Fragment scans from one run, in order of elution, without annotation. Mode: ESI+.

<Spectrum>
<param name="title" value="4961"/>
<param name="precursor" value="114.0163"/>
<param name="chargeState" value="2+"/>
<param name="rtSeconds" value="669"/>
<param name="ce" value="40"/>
<MZ>59.5214 62.0240 68.5266 71.0291 71.5297 80.0344 82.5370 91.0011</MZ>
<rel_int>108 40 50 1000 63 471 163 48</rel_int>
</Spectrum>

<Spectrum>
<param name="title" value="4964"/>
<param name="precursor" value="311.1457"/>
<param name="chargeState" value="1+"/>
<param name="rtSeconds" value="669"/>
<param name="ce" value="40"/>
<MZ>60.6738 64.0628 220.1059</MZ>
<rel_int>1000 818 893</rel_int>
</Spectrum>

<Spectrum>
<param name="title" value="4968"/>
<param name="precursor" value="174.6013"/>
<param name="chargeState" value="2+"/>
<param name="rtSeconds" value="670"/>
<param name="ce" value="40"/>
<MZ>56.9653 58.9606 71.7957 74.9309 80.8625 84.9598 136.5801 145.5863 151.0015 151.9401 160.3033 343.2837</MZ>
<rel_int>530 506 388 615 402 613 419 1000 452 734 429 427</rel_int>
</Spectrum>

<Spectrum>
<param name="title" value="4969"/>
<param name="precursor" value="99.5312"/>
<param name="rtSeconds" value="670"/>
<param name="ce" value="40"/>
<MZ>58.0290 72.0445 83.0126</MZ>
<rel_int>660 1000 994</rel_int>
</Spectrum>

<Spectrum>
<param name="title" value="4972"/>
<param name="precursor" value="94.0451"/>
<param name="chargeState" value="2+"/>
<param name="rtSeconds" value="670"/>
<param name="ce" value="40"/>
<MZ>59.5213 68.5265 71.0291 71.5297 72.0280 80.0344 80.5352 82.5371 100.0245</MZ>
<rel_int>179 133 1000 151 55 497 70 138 44</rel_int>
</Spectrum>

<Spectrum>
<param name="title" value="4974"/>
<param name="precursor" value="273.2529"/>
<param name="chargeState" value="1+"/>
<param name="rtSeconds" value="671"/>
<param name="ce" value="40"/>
<MZ>92.0827 95.0856 125.0266 139.0675</MZ>
<rel_int>1000 679 776 634</rel_int>
</Spectrum>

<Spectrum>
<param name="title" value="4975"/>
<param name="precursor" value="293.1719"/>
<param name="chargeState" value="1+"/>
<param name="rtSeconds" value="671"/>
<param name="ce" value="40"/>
<MZ>80.2636 114.2936 198.7272 215.5324 293.1730</MZ>
<rel_int>255 291 305 279 1000</rel_int>
</Spectrum>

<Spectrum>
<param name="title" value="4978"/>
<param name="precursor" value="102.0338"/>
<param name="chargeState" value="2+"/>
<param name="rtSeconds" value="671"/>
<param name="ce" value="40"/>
<MZ>56.9651 59.0606 60.0447 61.0399 67.5099 76.5153 79.0179 88.0231</MZ>
<rel_int>967 183 1000 181 559 487 313 314</rel_int>
</Spectrum>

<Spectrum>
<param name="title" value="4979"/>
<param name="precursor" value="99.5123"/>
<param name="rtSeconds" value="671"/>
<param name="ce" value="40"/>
<MZ>58.0656 72.0443 83.0129 84.0879</MZ>
<rel_int>868 761 1000 625</rel_int>
</Spectrum>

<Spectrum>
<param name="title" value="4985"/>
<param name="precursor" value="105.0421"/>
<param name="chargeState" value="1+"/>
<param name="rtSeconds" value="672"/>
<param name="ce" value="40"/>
<MZ>50.9128 58.0654 60.9580 64.0160 81.0144 105.0448</MZ>
<rel_int>89 443 648 830 112 1000</rel_int>
</Spectrum>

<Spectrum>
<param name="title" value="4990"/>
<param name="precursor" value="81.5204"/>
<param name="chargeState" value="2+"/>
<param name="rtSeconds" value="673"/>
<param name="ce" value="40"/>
<MZ>54.0342 63.5257 75.1142 75.7917 76.5148 127.7422</MZ>
<rel_int>1000 501 408 451 529 444</rel_int>
</Spectrum>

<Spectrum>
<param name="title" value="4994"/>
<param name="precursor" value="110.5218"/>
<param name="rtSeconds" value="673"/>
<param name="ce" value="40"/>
<MZ>87.0041 88.0042 96.0095 97.0097 106.0146</MZ>
<rel_int>1000 277 333 574 46</rel_int>
</Spectrum>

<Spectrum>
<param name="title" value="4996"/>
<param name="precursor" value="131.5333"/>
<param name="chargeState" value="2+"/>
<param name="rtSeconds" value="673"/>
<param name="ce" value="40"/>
<MZ>76.5151 85.5206 87.0040 88.0043 89.0021 97.0095 97.5114 98.0072 99.5120 100.5099 106.0146 108.5174 115.9638 116.9718 117.9594 133.9744</MZ>
<rel_int>73 84 136 504 117 1000 53 255 219 55 148 122 175 75 44 166</rel_int>
</Spectrum>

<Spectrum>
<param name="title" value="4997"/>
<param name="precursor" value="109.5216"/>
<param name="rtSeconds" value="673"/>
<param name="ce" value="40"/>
<MZ>72.9371 74.9977 77.9986 84.0028 86.0066 87.0040 96.0095</MZ>
<rel_int>53 74 49 63 59 1000 239</rel_int>
</Spectrum>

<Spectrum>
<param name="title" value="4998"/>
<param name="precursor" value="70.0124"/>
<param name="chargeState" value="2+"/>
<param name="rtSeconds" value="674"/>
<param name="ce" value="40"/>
<MZ>74.9547 98.4191</MZ>
<rel_int>994 1000</rel_int>
</Spectrum>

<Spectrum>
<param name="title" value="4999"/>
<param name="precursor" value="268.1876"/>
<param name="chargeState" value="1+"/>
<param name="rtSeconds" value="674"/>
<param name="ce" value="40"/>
<MZ>53.2701 56.1089 129.3756 250.1791 262.5722 268.1880</MZ>
<rel_int>103 97 119 894 114 1000</rel_int>
</Spectrum>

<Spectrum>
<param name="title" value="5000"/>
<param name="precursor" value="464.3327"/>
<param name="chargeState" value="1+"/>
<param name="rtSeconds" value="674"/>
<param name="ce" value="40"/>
<MZ>59.0494 89.0595 99.0054 236.8644 249.1024 309.8750 419.9141</MZ>
<rel_int>930 1000 471 469 457 462 560</rel_int>
</Spectrum>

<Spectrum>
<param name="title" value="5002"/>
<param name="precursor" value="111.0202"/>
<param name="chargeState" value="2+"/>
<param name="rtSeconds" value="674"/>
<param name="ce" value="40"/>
<MZ>56.6718 60.5124 74.8431 75.4363 76.5151 76.5392 85.5203 87.0040 87.5060 88.0041 88.5029 90.6220 90.6346 96.0095 97.0096 98.0069 106.0146 113.9634 115.9638 131.9741 133.9745 147.7444 148.0120 207.7517</MZ>
<rel_int>50 45 48 49 111 46 198 1000 102 538 54 45 49 256 917 76 77 292 311 214 99 50 48 52</rel_int>
</Spectrum>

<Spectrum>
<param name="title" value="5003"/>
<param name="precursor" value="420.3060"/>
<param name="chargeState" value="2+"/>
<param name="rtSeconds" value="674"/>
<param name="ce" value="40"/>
<MZ>59.0496 68.8955 82.0655 83.1946 89.0596 127.7711 163.2078 204.9495 212.7871 216.6564 352.0315</MZ>
<rel_int>179 102 114 111 1000 109 129 122 133 136 121</rel_int>
</Spectrum>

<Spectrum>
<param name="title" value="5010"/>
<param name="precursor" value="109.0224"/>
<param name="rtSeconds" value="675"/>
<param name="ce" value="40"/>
<MZ>72.9372 74.9977 77.9988 84.0029 86.0065 87.0040 96.0094</MZ>
<rel_int>45 91 47 73 113 1000 217</rel_int>
</Spectrum>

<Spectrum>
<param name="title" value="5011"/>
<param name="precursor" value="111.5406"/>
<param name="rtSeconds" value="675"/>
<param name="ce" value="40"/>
<MZ>56.9652 57.9352 60.0445 87.0040 88.0041 89.0021 97.0096 98.0072 100.0902 105.0054 106.0146</MZ>
<rel_int>148 98 95 87 703 348 1000 747 73 70 122</rel_int>
</Spectrum>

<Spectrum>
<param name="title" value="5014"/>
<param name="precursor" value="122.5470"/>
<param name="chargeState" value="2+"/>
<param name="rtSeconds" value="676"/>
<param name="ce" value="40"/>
<MZ>56.9651 58.5048 67.5100 70.0126 76.5151 79.0177 85.5204 88.0232 90.5260 97.0286 99.5310</MZ>
<rel_int>753 103 386 69 369 772 46 1000 53 94 66</rel_int>
</Spectrum>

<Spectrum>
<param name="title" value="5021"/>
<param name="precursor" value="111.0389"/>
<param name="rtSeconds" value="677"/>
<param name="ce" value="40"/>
<MZ>56.9651 67.9257 87.0040 88.0040 89.0018 96.0092 97.0096 98.0073 106.0145</MZ>
<rel_int>129 50 1000 664 71 221 948 104 195</rel_int>
</Spectrum>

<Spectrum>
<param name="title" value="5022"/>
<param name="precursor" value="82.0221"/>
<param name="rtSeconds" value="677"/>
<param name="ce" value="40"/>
<MZ>54.0343 56.0498 56.9650 59.0494 73.0647 74.0645 74.0965 78.9627 80.0975</MZ>
<rel_int>472 950 448 485 551 451 1000 426 477</rel_int>
</Spectrum>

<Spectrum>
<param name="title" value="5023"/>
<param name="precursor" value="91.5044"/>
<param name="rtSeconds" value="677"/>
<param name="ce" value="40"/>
<MZ>51.9382 56.0292 79.8983 80.0201 81.9760</MZ>
<rel_int>988 1000 978 913 903</rel_int>
</Spectrum>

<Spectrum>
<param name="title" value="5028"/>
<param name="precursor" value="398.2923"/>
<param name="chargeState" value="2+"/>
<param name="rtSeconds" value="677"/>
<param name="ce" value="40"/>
<MZ>57.0701 59.0494 63.5926 75.3032 80.1451 89.0596 90.4129 117.7014 133.0862 147.8477 149.8258 173.0461 334.4858 446.5213 720.5493</MZ>
<rel_int>323 350 207 190 234 1000 177 185 254 200 216 193 191 193 203</rel_int>
</Spectrum>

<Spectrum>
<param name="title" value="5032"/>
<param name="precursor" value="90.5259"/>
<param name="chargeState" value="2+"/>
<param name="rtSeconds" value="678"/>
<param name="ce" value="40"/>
<MZ>56.9651 61.5471 76.5153 88.5520 110.5805 116.0319 167.2816</MZ>
<rel_int>1000 235 450 260 245 307 323</rel_int>
</Spectrum>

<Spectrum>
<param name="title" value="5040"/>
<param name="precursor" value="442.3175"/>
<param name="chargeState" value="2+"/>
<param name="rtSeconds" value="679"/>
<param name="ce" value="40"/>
<MZ>68.0650 86.0822 89.0599 147.4392 245.5939 305.7917 381.9312 628.8145</MZ>
<rel_int>503 482 1000 561 466 478 547 547</rel_int>
</Spectrum>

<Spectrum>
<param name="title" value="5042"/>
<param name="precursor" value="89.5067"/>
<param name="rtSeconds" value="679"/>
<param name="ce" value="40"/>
<MZ>56.9651 72.0442 72.0808 86.0762</MZ>
<rel_int>626 217 1000 135</rel_int>
</Spectrum>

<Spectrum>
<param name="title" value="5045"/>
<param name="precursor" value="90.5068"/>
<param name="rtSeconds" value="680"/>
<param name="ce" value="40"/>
<MZ>56.9651 67.5102 69.0657 82.1318</MZ>
<rel_int>1000 811 537 647</rel_int>
</Spectrum>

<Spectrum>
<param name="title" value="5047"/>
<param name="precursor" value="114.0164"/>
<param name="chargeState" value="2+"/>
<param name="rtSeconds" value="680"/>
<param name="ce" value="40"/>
<MZ>59.5213 68.5265 71.0291 71.5297 80.0344 82.5371 91.0009</MZ>
<rel_int>95 56 1000 67 413 152 41</rel_int>
</Spectrum>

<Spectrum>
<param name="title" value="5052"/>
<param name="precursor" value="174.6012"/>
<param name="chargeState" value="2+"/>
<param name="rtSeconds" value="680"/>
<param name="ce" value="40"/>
<MZ>56.9651 80.6450 84.9600 88.4099 119.0860 126.9718 136.5801 145.5858 151.9404 169.9517 210.3197 223.6369 316.5971 333.7733 342.8134</MZ>
<rel_int>407 240 404 265 405 244 296 1000 563 349 260 271 305 263 243</rel_int>
</Spectrum>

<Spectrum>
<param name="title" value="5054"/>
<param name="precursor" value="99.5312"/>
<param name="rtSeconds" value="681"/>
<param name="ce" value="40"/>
<MZ>59.0027 72.0445 83.0128</MZ>
<rel_int>609 1000 952</rel_int>
</Spectrum>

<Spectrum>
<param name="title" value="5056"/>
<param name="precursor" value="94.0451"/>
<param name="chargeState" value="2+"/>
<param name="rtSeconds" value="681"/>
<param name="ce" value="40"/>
<MZ>59.5214 68.5265 71.0291 71.5297 72.0280 80.0344 80.5349 82.5371 100.0242</MZ>
<rel_int>196 111 1000 148 60 465 77 126 45</rel_int>
</Spectrum>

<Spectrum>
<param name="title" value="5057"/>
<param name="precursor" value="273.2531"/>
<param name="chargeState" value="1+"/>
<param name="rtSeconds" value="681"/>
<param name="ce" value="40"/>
<MZ>67.0545 74.8709 86.2169 86.7133 114.4160 150.2528</MZ>
<rel_int>1000 801 780 923 982 938</rel_int>
</Spectrum>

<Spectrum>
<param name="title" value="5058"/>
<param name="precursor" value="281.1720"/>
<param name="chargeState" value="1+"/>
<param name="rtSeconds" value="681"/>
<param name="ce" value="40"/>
<MZ>61.0925 77.9130 140.2431 247.5896</MZ>
<rel_int>770 792 796 1000</rel_int>
</Spectrum>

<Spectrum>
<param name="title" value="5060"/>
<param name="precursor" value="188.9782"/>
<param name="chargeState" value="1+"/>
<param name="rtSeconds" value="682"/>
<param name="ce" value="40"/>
<MZ>107.0604 120.9649 121.9731 127.0302</MZ>
<rel_int>1000 708 560 462</rel_int>
</Spectrum>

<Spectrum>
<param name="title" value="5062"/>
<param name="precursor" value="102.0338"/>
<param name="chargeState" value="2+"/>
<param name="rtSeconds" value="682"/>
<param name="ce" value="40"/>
<MZ>56.9651 58.5050 59.0608 60.0447 61.0399 67.5101 76.5151 79.0178 85.5203 88.0231</MZ>
<rel_int>879 42 159 1000 180 414 452 228 139 332</rel_int>
</Spectrum>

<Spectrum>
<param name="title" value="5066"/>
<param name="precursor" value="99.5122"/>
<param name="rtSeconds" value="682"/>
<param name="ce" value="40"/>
<MZ>57.0706 58.0652 72.0443 77.0437</MZ>
<rel_int>864 695 1000 686</rel_int>
</Spectrum>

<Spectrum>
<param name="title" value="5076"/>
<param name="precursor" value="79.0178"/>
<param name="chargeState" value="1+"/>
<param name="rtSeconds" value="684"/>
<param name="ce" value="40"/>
<MZ>52.0184 56.3462 60.0446 60.6901 60.8624</MZ>
<rel_int>1000 174 875 208 177</rel_int>
</Spectrum>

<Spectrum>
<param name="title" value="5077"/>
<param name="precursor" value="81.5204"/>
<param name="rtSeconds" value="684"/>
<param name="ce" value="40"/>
<MZ>54.0341 55.4158 77.4222</MZ>
<rel_int>1000 210 207</rel_int>
</Spectrum>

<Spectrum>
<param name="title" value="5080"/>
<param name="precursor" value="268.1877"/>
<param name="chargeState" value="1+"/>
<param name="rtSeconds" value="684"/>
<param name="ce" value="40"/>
<MZ>56.9679 185.0319 250.1779 268.1882</MZ>
<rel_int>81 97 523 1000</rel_int>
</Spectrum>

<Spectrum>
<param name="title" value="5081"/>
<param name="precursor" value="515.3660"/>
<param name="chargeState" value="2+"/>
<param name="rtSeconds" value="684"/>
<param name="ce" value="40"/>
<MZ>73.0283 75.1549 87.0443 89.0595 90.0536 91.1628 92.0819 94.2061 101.0962 133.0861 145.1221 189.1479 191.1291 237.3038 244.4462 250.0524 322.8841 675.8453 703.3551</MZ>
<rel_int>52 53 104 1000 54 70 98 61 87 256 85 98 88 55 64 57 67 73 76</rel_int>
</Spectrum>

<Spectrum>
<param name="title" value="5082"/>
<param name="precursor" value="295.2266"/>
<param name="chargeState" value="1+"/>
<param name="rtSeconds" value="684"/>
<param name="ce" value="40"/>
<MZ>54.1177 54.2139 65.2795 67.8326 72.5371 82.5549 99.0041 139.3761 258.9084 268.5591</MZ>
<rel_int>1000 872 774 966 846 868 881 810 828 1000</rel_int>
</Spectrum>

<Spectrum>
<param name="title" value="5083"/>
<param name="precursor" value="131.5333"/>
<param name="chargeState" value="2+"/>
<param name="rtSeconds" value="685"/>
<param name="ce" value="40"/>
<MZ>76.5151 85.5206 87.0040 88.0043 89.0021 97.0095 97.5114 98.0072 99.5120 100.5099 106.0146 108.5174 115.9638 116.9718 117.9592 133.9744</MZ>
<rel_int>69 61 110 565 146 1000 43 278 247 64 128 115 178 84 41 170</rel_int>
</Spectrum>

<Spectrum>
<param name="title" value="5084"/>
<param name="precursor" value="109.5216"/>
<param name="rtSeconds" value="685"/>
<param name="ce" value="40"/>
<MZ>72.9370 74.9978 77.9987 84.0031 86.0065 87.0040 96.0093</MZ>
<rel_int>50 94 49 65 69 1000 282</rel_int>
</Spectrum>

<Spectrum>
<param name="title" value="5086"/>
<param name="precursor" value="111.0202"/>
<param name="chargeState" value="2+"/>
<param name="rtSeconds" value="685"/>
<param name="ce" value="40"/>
<MZ>56.9652 66.4907 72.9370 76.5151 77.9988 85.5201 87.0041 88.0042 89.0021 90.2792 96.0096 97.0096 98.0070 106.0150 113.9636 115.9641 116.9717 117.7118 131.9740 133.9746 134.6877 182.2505 196.2079</MZ>
<rel_int>97 45 54 198 81 66 939 547 200 45 388 1000 254 111 306 344 58 48 189 175 43 57 42</rel_int>
</Spectrum>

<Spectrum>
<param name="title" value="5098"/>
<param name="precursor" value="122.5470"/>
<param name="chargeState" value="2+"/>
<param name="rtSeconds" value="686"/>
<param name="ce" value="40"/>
<MZ>56.9651 58.5047 67.5100 70.0125 76.5151 79.0179 85.5205 88.0231 88.5249 90.5258 97.0285 99.5309</MZ>
<rel_int>777 87 359 63 382 799 48 1000 48 63 83 76</rel_int>
</Spectrum>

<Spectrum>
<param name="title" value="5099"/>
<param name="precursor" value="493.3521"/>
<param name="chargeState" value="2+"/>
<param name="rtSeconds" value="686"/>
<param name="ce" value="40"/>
<MZ>69.4933 72.9482 73.0647 74.1168 86.8764 89.0596 99.1454 101.0962 131.6198 133.0862 140.1503 181.2861 203.5047 309.9475 378.9290 399.6535 751.3574 965.1967</MZ>
<rel_int>78 85 85 77 99 1000 69 315 82 169 73 79 84 95 83 78 89 93</rel_int>
</Spectrum>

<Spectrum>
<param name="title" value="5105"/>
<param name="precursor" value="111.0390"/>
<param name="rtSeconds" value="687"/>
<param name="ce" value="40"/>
<MZ>56.9651 57.9347 78.9987 87.0041 88.0042 89.0020 92.0665 96.0092 97.0096 98.0076 106.0151</MZ>
<rel_int>58 52 59 852 590 217 54 277 1000 272 122</rel_int>
</Spectrum>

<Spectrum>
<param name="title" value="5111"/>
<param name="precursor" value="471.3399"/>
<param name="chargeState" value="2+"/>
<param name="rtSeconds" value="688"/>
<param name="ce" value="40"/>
<MZ>65.5168 73.0283 75.3760 87.0438 89.0595 101.0962 103.0750 107.1064 117.9059 133.0862 145.1222 177.1126 195.7184 211.1291 279.6818 287.4574 289.0145 357.2571 526.7848</MZ>
<rel_int>61 65 48 82 1000 100 60 49 54 201 214 80 46 53 47 48 53 49 59</rel_int>
</Spectrum>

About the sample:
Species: Canis lupus familiaris
Acquired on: Thermo Q Exactive Orbitrap
Material: serum
Run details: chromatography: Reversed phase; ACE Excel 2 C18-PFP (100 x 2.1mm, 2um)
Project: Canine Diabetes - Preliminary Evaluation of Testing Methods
